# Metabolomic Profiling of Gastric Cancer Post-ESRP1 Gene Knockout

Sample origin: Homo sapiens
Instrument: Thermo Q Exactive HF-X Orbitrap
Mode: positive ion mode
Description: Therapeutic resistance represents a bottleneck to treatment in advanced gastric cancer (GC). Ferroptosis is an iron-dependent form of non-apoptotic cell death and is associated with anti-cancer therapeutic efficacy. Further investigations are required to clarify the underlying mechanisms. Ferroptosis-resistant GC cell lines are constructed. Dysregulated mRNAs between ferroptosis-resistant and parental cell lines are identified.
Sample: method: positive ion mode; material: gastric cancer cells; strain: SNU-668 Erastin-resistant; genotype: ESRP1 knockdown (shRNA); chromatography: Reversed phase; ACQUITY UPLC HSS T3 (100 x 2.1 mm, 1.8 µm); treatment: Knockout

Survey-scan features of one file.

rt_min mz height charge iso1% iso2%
7.70 264.989 5.2e6 - - -
7.70 84.067 2.4e6 - - -
7.70 271.977 2.2e6 - - -
7.71 151.042 4.3e6 - - -
7.71 291.007 2.6e6 - - -
7.71 203.170 2.3e6 - - -
7.71 287.014 1.9e6 - - -
7.72 205.074 1.6e6 - - -
7.73 119.988 3.5e6 - - -
7.73 100.042 1.6e6 - - -
7.73 112.979 1.4e6 - - -
7.73 156.984 1.4e6 - - -
7.73 214.004 1.3e6 - - -
7.73 254.247 1.2e6 - - -
7.74 81.521 7.5e6 - - -
7.74 99.531 2.6e6 - - -
7.74 117.022 1.3e6 - - -
7.75 169.050 1.0e6 - - -
7.76 151.003 1.7e6 - - -
7.76 170.027 1.3e6 - - -
7.76 472.347 1.3e6 - - -
7.76 94.029 3.4e6 - - -
7.76 168.016 1.2e6 - - -
7.77 102.092 1.1e7 - - -
7.77 265.252 2.1e6 - - -
7.77 74.534 1.2e6 - - -
7.77 267.019 1.1e6 - - -
7.78 95.047 4.7e6 - - -
7.78 170.057 2.2e6 - - -
7.78 142.053 1.8e6 - - -
7.78 204.061 1.4e6 - - -
7.78 282.269 9.1e5 - - -
7.78 151.046 8.8e5 - - -
7.79 104.062 5.4e6 - - -
7.79 190.101 8.7e5 - - -
7.80 83.539 2.8e6 - - -
7.81 83.086 5.1e6 - - -
7.81 170.059 1.2e6 - - -
7.81 215.993 1.2e6 - - -
7.82 74.034 5.8e6 - - -
7.82 104.062 4.1e6 - - -
7.84 105.061 1.1e6 - - -
7.86 88.076 6.2e6 - - -
7.86 114.073 5.8e6 - - -
7.86 151.002 1.3e6 - - -
7.87 94.065 1.2e6 - - -
7.88 114.091 8.6e6 - - -
7.88 95.048 2.2e6 - - -
7.92 170.059 9.7e5 - - -
7.94 114.091 8.9e6 - - -
7.94 170.057 9.3e5 - - -
7.95 102.092 1.1e7 - - -
7.96 114.074 8.3e6 - - -
